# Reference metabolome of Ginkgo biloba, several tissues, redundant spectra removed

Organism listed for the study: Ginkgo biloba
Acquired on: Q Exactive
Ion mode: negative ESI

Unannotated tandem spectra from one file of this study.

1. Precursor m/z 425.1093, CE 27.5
72.9917 , 23
135.0440 , 47
139.0390 , 59
149.0597 , 54
163.0392 , 25
177.0548 , 54
207.0293 , 46
259.0247 , 25
351.1450 , 72
381.1196 , 100

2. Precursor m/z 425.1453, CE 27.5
72.9917 , 31
159.0440 , 7
216.1152 , 9
235.1702 , 8
245.1547 , 15
260.1053 , 8
271.1346 , 7
307.1557 , 10
351.1451 , 74
425.1458 , 100

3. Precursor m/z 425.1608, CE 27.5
73.0281 , 18
83.0487 , 7
93.0331 , 46
99.0073 , 6
99.0437 , 5
111.0438 , 20
137.0233 , 15
155.0339 , 10
173.0446 , 100
251.1078 , 16

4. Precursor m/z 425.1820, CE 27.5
72.9917 , 25
93.0331 , 7
121.0282 , 11
149.0233 , 23
165.0547 , 100
177.0185 , 65
193.0500 , 9
209.0449 , 9
319.1190 , 8
393.1194 , 7

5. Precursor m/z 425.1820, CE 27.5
72.9917 , 25
93.0331 , 7
121.0282 , 11
149.0233 , 23
165.0547 , 100
177.0185 , 65
193.0500 , 9
209.0449 , 9
319.1190 , 8
393.1194 , 7

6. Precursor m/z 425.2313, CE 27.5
106.0411 , 4
107.0490 , 3
119.0490 , 15
121.0283 , 6
133.0649 , 4
299.2383 , 94
300.2421 , 3
343.2281 , 100
344.2317 , 3

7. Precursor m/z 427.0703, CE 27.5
96.9587 , 14
108.0203 , 30
122.9746 , 3
123.0438 , 14
152.0104 , 72
167.0340 , 100
259.0280 , 7
427.0702 , 9

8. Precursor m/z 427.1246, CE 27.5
69.0332 , 9
72.9917 , 27
96.9587 , 5
97.0281 , 15
113.0231 , 70
125.0231 , 65
137.0596 , 6
209.0455 , 6
383.1355 , 12
427.1247 , 100

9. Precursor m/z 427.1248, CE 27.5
69.0331 , 8
72.9917 , 26
96.9587 , 36
97.0281 , 17
113.0230 , 65
125.0231 , 54
137.0596 , 9
167.0337 , 7
207.1385 , 9
427.1238 , 100

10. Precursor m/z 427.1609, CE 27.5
72.9917 , 100
73.0281 , 5
111.0438 , 5
163.0755 , 3
207.0658 , 7
273.1500 , 4
309.1710 , 4
335.1503 , 34
353.1608 , 6
427.1614 , 29

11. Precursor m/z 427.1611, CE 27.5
72.9917 , 87
73.0280 , 17
75.0073 , 8
96.9587 , 100
279.1241 , 11
291.1606 , 18
309.1706 , 17
335.1500 , 19
353.1609 , 55
427.1615 , 44

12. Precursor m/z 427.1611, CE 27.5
71.0488 , 7
72.9917 , 88
73.0281 , 7
125.0231 , 31
209.1179 , 7
291.1604 , 9
309.1707 , 8
335.1502 , 44
353.1608 , 100
427.1610 , 56

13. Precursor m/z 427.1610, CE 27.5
72.9917 , 100
73.0280 , 4
96.9589 , 4
113.0228 , 3
353.1611 , 10
427.1626 , 18

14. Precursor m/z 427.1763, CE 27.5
95.0489 , 5
105.0332 , 19
123.0440 , 3
133.0283 , 100
135.0441 , 2
177.0185 , 49
427.1713 , 3

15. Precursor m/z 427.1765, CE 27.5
95.0487 , 5
105.0332 , 19
108.0204 , 7
109.0281 , 8
123.0440 , 7
133.0283 , 100
134.0365 , 11
135.0442 , 8
177.0185 , 46
178.0263 , 25

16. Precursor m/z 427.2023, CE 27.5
107.0489 , 3
119.0489 , 17
121.0278 , 7
133.0647 , 4
323.2380 , 4
325.2535 , 55
326.2568 , 4
369.2436 , 100
370.2466 , 8
427.2035 , 9

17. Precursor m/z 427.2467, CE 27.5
59.0124 , 28
119.0487 , 5
121.0283 , 5
174.9914 , 5
201.0251 , 19
202.9864 , 9
203.0221 , 14
301.2538 , 100
345.0375 , 8
345.2436 , 97

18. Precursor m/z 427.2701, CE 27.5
59.0124 , 100
91.0387 , 3
249.1860 , 2
293.2123 , 17

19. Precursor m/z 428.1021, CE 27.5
72.9917 , 7
134.0361 , 8
162.0313 , 18
163.1118 , 6
177.0912 , 15
191.1070 , 50
193.1227 , 6
219.1022 , 44
221.0816 , 9
307.0825 , 100

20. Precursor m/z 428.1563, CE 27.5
58.0284 , 43
59.0124 , 17
71.0124 , 7
73.0280 , 7
101.0231 , 5
113.0231 , 6
161.0598 , 31
164.0708 , 15
206.0817 , 100
248.0928 , 31

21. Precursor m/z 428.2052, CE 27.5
61.9870 , 8
106.0412 , 4
119.0490 , 13
121.0280 , 5
133.0645 , 4
299.2381 , 100
300.2424 , 5
343.2281 , 91
344.2295 , 3
428.2044 , 15

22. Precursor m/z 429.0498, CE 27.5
79.9559 , 2
96.9587 , 51
108.0204 , 3
109.0282 , 76
151.0028 , 2
153.0183 , 100
275.0228 , 4
429.0503 , 21

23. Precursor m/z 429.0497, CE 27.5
96.9587 , 57
108.0203 , 4
109.0281 , 76
151.0026 , 2
152.0105 , 4
153.0182 , 100
154.0217 , 2
275.0235 , 4
429.0500 , 21

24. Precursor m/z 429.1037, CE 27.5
59.0124 , 64
71.0124 , 28
97.0645 , 21
142.9975 , 54
197.0449 , 53
241.0715 , 100
267.0874 , 22
279.0879 , 21
387.2036 , 20
411.2363 , 26

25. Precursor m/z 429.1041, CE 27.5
59.0124 , 10
71.0124 , 14
87.0073 , 21
115.0024 , 42
134.0362 , 18
149.0597 , 8
154.9974 , 30
175.0239 , 52
193.0498 , 9
429.1006 , 100

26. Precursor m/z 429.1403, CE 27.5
59.0124 , 100
71.0124 , 52
87.0073 , 12
89.0230 , 69
101.0230 , 36
113.0231 , 22
119.0337 , 30
146.0362 , 16
179.0702 , 49
429.1407 , 17

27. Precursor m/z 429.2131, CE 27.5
59.0124 , 65
71.0124 , 28
89.0230 , 33
101.0230 , 19
113.0230 , 12
119.0338 , 13
149.0596 , 7
155.0704 , 18
249.1495 , 82
429.2132 , 100

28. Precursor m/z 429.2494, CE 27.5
59.0124 , 16
71.0124 , 9
87.0075 , 3
89.0230 , 15
101.0230 , 3
107.0489 , 2
145.0282 , 3
179.0553 , 11
249.1859 , 100
250.1894 , 5

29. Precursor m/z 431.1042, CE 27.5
60.9917 , 11
85.0281 , 2
88.9866 , 100
89.0229 , 19
191.0554 , 20
341.1089 , 4

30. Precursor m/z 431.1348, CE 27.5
59.0124 , 100
119.0125 , 3
121.0282 , 4
137.0233 , 7
143.0490 , 2
371.1136 , 13

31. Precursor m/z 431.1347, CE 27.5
59.0124 , 100

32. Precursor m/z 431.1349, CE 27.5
59.0124 , 100

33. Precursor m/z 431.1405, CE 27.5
85.0280 , 8
93.0331 , 2
191.0553 , 100
192.0589 , 2

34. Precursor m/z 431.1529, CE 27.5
107.0489 , 9
135.0443 , 9
271.2065 , 37
343.1729 , 32
361.1866 , 7
369.2804 , 8
387.1626 , 30
405.1729 , 18
413.2711 , 8
431.1527 , 100

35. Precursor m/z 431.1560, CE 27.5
59.0124 , 100
71.0124 , 48
89.0230 , 82
96.9587 , 8
101.0231 , 30
113.0231 , 22
119.0337 , 30
143.0338 , 7
161.0448 , 11
179.0554 , 41

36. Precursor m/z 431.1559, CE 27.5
59.0124 , 100
71.0124 , 4
89.0230 , 5
101.0230 , 3
149.0442 , 3
151.0386 , 2
179.0341 , 25
194.0577 , 33
209.0813 , 56

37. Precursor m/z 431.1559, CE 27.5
59.0124 , 73
71.0124 , 74
89.0230 , 100
99.0074 , 18
101.0230 , 18
122.0360 , 64
125.0231 , 48
137.0596 , 25
233.0664 , 41
293.0880 , 31

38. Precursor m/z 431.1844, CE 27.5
59.0124 , 100
109.0283 , 25
161.0595 , 27
287.1661 , 51
311.0944 , 39
312.1008 , 24
331.1572 , 55
387.0526 , 26
393.1576 , 23
431.1859 , 99

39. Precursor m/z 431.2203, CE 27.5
78.9576 , 61
96.9681 , 5
133.0284 , 11
134.0362 , 9
135.0439 , 24
137.0232 , 4
152.9947 , 100
161.0233 , 21
171.0056 , 3
179.0340 , 11

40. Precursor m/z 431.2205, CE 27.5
78.9576 , 48
96.9682 , 6
133.0284 , 4
134.0362 , 4
135.0440 , 8
152.9947 , 100
161.0233 , 8
171.0054 , 4
179.0340 , 3

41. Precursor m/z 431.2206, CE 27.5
59.0125 , 2
78.9576 , 58
96.9586 , 2
96.9680 , 5
152.9947 , 100
171.0051 , 3
431.2204 , 10

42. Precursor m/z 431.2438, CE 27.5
78.9576 , 54
96.9681 , 7
133.0283 , 20
134.0362 , 18
135.0440 , 39
137.0231 , 6
152.9948 , 95
161.0234 , 37
179.0342 , 19
431.2448 , 100

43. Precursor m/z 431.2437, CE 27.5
78.9576 , 47
96.9681 , 7
119.0489 , 32
133.0283 , 7
135.0440 , 10
145.0283 , 50
152.9947 , 100
161.0233 , 9
163.0390 , 29
431.2454 , 46

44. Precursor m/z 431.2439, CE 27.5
117.0332 , 16
119.0489 , 40
135.0442 , 4
145.0284 , 100
146.0319 , 3
161.0233 , 4
163.0391 , 33
267.1968 , 3
285.2074 , 8
431.2440 , 49

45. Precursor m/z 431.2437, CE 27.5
78.9576 , 7
117.0332 , 15
119.0489 , 35
135.0441 , 5
145.0283 , 100
152.9947 , 16
161.0233 , 4
163.0390 , 25
285.2073 , 8
431.2441 , 48

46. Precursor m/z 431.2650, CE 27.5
59.0124 , 72
117.0332 , 18
119.0489 , 40
135.0439 , 12
145.0284 , 100
161.0234 , 11
163.0391 , 29
271.2281 , 45
285.2068 , 9
313.2387 , 45

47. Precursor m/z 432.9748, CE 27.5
154.9826 , 49
183.0139 , 21
208.9936 , 100
210.9728 , 19
244.9788 , 77
252.9839 , 42
324.9688 , 29
342.9795 , 45
414.9642 , 21
432.9745 , 65

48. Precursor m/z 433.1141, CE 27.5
59.0118 , 27
115.0388 , 15
119.0490 , 45
125.0232 , 15
151.0026 , 13
193.0136 , 29
271.0612 , 10
313.0720 , 100
343.0826 , 25
433.1154 , 27

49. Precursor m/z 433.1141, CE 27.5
59.0124 , 28
89.0229 , 10
119.0489 , 42
125.0231 , 14
151.0026 , 27
193.0137 , 20
271.0614 , 39
313.0720 , 100
343.0824 , 26
433.1147 , 23

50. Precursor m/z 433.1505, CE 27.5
59.0124 , 100
146.0362 , 46
147.0444 , 4
161.0598 , 15
164.0469 , 31
175.0391 , 21
179.0705 , 90
190.0628 , 24
325.1082 , 13
343.1189 , 7

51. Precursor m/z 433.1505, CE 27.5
59.0124 , 100
146.0362 , 49
147.0443 , 4
161.0597 , 15
164.0469 , 34
175.0392 , 22
179.0705 , 95
190.0628 , 27
325.1083 , 14
343.1188 , 6

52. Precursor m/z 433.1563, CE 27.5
85.0281 , 7
93.0331 , 2
191.0554 , 100
192.0587 , 2

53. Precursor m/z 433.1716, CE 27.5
59.0124 , 85
71.0124 , 52
85.0280 , 24
89.0230 , 26
101.0231 , 45
113.0231 , 27
161.0444 , 40
181.0862 , 22
211.0970 , 22
373.1505 , 100

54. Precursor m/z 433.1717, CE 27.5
59.0124 , 50
71.0124 , 41
73.0280 , 14
85.0281 , 19
89.0229 , 14
101.0230 , 37
113.0231 , 23
161.0445 , 27
211.0970 , 39
373.1505 , 100

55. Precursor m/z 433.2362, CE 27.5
78.9576 , 45
96.9682 , 6
152.9947 , 100
171.0054 , 4
415.2484 , 3
433.2365 , 8

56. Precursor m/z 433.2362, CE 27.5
78.9576 , 55
96.9682 , 6
152.9948 , 100
171.0056 , 3
433.2365 , 10

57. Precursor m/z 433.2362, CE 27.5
78.9576 , 48
96.9682 , 7
152.9948 , 100
171.0055 , 4
433.2364 , 8

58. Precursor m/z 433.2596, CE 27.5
117.0333 , 18
119.0489 , 31
121.0282 , 18
135.0439 , 2
145.0284 , 100
146.0318 , 3
163.0390 , 22
287.2230 , 9
415.2492 , 8
433.2599 , 42

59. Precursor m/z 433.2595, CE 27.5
117.0332 , 16
119.0489 , 40
121.0281 , 6
135.0438 , 6
145.0283 , 100
161.0231 , 4
163.0390 , 35
287.2229 , 9
415.2500 , 7
433.2597 , 68

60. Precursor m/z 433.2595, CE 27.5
65.0383 , 4
78.9576 , 8
81.0331 , 5
83.0488 , 13
93.0331 , 100
111.0438 , 30
137.0232 , 79
152.9948 , 13
155.0339 , 81
277.2173 , 17

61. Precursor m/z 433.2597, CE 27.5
78.9576 , 36
83.0124 , 7
83.0488 , 14
93.0332 , 100
111.0438 , 48
137.0232 , 40
152.9948 , 72
155.0340 , 90
277.2175 , 10
415.2497 , 7

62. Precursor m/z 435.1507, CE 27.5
59.0124 , 49
88.9866 , 5
89.0230 , 3
96.9682 , 3
122.0359 , 3
150.0312 , 33
165.0547 , 100
191.0555 , 15
213.0764 , 14
257.9822 , 3

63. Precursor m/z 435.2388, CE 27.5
59.0124 , 19
78.9576 , 27
85.0281 , 48
87.0073 , 63
115.0023 , 53
152.9948 , 62
157.0132 , 63
175.0239 , 27
277.2173 , 100
435.2393 , 58

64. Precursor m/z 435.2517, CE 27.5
78.9576 , 48
96.9682 , 6
152.9947 , 100
171.0054 , 4
435.2519 , 9

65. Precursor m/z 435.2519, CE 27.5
78.9576 , 50
96.9682 , 6
152.9947 , 100
171.0055 , 4
435.2520 , 10

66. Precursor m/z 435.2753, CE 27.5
121.0281 , 6
133.0283 , 15
134.0361 , 12
135.0439 , 41
137.0232 , 7
161.0233 , 26
178.0260 , 3
179.0341 , 19
377.2336 , 2
435.2755 , 100

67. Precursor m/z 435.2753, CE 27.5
78.9576 , 57
81.0331 , 3
83.0488 , 9
93.0331 , 73
96.9682 , 6
111.0438 , 21
137.0232 , 61
152.9947 , 100
155.0339 , 70
279.2330 , 16

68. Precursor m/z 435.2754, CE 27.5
133.0284 , 13
134.0362 , 11
135.0439 , 35
137.0231 , 6
145.0283 , 3
161.0234 , 23
179.0341 , 18
377.2343 , 4
417.2650 , 5
435.2757 , 100

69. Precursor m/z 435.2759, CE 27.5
99.0801 , 6
117.0333 , 6
119.0489 , 11
145.0284 , 14
219.1386 , 26
241.1596 , 9
245.1909 , 12
273.1864 , 11
417.2604 , 33
435.2755 , 100

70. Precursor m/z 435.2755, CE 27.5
117.0333 , 20
119.0489 , 28
145.0284 , 45
163.0391 , 12
219.1386 , 26
241.1597 , 9
245.1909 , 13
273.1860 , 10
417.2641 , 96
435.2755 , 100

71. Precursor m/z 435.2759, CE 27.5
99.0801 , 6
117.0333 , 6
119.0489 , 11
145.0284 , 14
219.1386 , 26
241.1596 , 9
245.1909 , 12
273.1864 , 11
417.2604 , 33
435.2755 , 100

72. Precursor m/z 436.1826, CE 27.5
59.0124 , 100
61.9870 , 3
173.0448 , 7
174.0481 , 3

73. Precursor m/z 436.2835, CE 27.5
78.9576 , 100
140.0107 , 28
375.2311 , 13
436.2836 , 71

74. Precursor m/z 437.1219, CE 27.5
269.0820 , 25
281.0821 , 3
297.0768 , 27
312.1005 , 5
325.0718 , 21
340.0952 , 83
341.0988 , 4
355.1189 , 100
356.1222 , 6
377.1617 , 2

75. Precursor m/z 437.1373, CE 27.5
108.0203 , 3
109.0281 , 66
153.0182 , 100
154.0216 , 2

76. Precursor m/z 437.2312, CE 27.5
59.0123 , 43
119.0491 , 21
135.0438 , 38
139.0388 , 20
162.0265 , 28
200.8249 , 19
203.1425 , 21
285.2216 , 22
290.9842 , 18
377.2342 , 100

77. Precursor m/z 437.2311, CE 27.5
59.0123 , 3
61.9869 , 100

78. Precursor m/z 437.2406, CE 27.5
61.9869 , 100

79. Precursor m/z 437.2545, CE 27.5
59.0124 , 100
71.0124 , 10
85.0281 , 28
87.0073 , 33
115.0023 , 28
129.0182 , 6
157.0132 , 35
175.0239 , 14
279.2329 , 69
437.2546 , 37

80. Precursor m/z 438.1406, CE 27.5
61.9869 , 100
180.0736 , 2
378.1547 , 2

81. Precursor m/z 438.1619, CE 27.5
59.0124 , 24
61.9869 , 100
71.0125 , 2
101.0232 , 2
289.1674 , 3

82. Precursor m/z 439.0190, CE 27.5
96.9587 , 44
109.0281 , 76
153.0182 , 93
178.9976 , 5
197.0086 , 10
241.0022 , 38
315.0725 , 5
359.0623 , 100
360.0660 , 4
439.0183 , 24

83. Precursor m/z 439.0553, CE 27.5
59.0123 , 2
71.0124 , 2
79.9560 , 4
89.0231 , 2
96.9587 , 100
138.0310 , 15
153.0546 , 18
241.0022 , 36
439.0553 , 69

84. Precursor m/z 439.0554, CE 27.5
79.9559 , 3
80.9637 , 2
96.9587 , 100
138.0310 , 10
139.0392 , 5
153.0547 , 10
241.0022 , 50
315.1095 , 3
395.0650 , 4
439.0554 , 70

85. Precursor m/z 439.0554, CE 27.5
79.9558 , 2
80.9638 , 2
96.9587 , 100
241.0022 , 80
439.0554 , 29

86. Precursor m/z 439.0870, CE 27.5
78.9576 , 41
96.9589 , 24
96.9682 , 100
439.0866 , 2

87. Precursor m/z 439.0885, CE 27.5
73.0281 , 38
78.9576 , 10
96.9586 , 37
96.9682 , 24
99.0073 , 5
116.9273 , 8
117.0180 , 100
151.0024 , 8
153.0182 , 73
167.0340 , 14

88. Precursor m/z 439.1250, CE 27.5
72.9917 , 42
85.0281 , 8
113.0231 , 100
120.9952 , 7
125.0232 , 17
141.0181 , 17
365.1244 , 8
383.1350 , 39
411.1299 , 71
439.1236 , 50

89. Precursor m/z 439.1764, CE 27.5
77.0382 , 2
89.0382 , 2
95.0488 , 6
105.0332 , 19
123.0438 , 2
125.0229 , 2
133.0282 , 100
177.0184 , 41
383.1353 , 3
439.1764 , 6

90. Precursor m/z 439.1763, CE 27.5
72.9916 , 4
113.0231 , 3
125.0231 , 9
137.0232 , 15
165.0183 , 100
166.0258 , 5
180.0419 , 88
383.1352 , 9
409.1663 , 4
439.1768 , 23

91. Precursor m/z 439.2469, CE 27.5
59.0123 , 40
61.9869 , 48
96.9588 , 100
370.7401 , 36

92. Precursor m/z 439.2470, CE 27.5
59.0124 , 100
61.9869 , 32
96.9587 , 83
163.0392 , 34
169.1319 , 35
175.0240 , 37
235.8987 , 32
261.1864 , 61
291.1957 , 32
326.3631 , 39

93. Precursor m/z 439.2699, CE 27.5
59.0124 , 13
71.0124 , 25
75.0073 , 8
85.0280 , 6
101.0231 , 6
113.0231 , 19
277.2173 , 100
291.2334 , 10
319.2278 , 24
331.2271 , 7

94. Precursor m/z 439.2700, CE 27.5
59.0124 , 8
71.0124 , 22
75.0073 , 4
89.0229 , 5
101.0229 , 5
113.0231 , 8
277.2173 , 100
278.2206 , 5
301.2176 , 3
319.2278 , 13

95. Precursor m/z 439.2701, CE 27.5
59.0124 , 8
71.0123 , 2
85.0281 , 4
101.0230 , 7
131.0337 , 4
160.8411 , 23
161.0445 , 19
162.8381 , 40
277.2173 , 100
278.2206 , 6

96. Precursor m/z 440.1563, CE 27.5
61.9869 , 100
72.9916 , 3
113.0234 , 2
125.0232 , 5
383.1352 , 2
384.1384 , 5
405.1210 , 2

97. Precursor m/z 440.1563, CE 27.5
61.9869 , 100
72.9916 , 3
113.0234 , 2
125.0232 , 5
383.1352 , 2
384.1384 , 5
405.1210 , 2

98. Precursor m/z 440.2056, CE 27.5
61.9870 , 3
78.9576 , 100
96.9682 , 63
137.9950 , 6
440.2056 , 43

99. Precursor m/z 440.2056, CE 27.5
61.9869 , 5
78.9576 , 100
96.9682 , 63
137.9949 , 7
440.2055 , 42

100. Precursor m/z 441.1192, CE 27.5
125.0231 , 57
137.0232 , 24
139.0390 , 16
165.0183 , 13
167.0340 , 16
179.0341 , 12
219.0657 , 14
231.0659 , 9
305.0669 , 100
441.1195 , 10
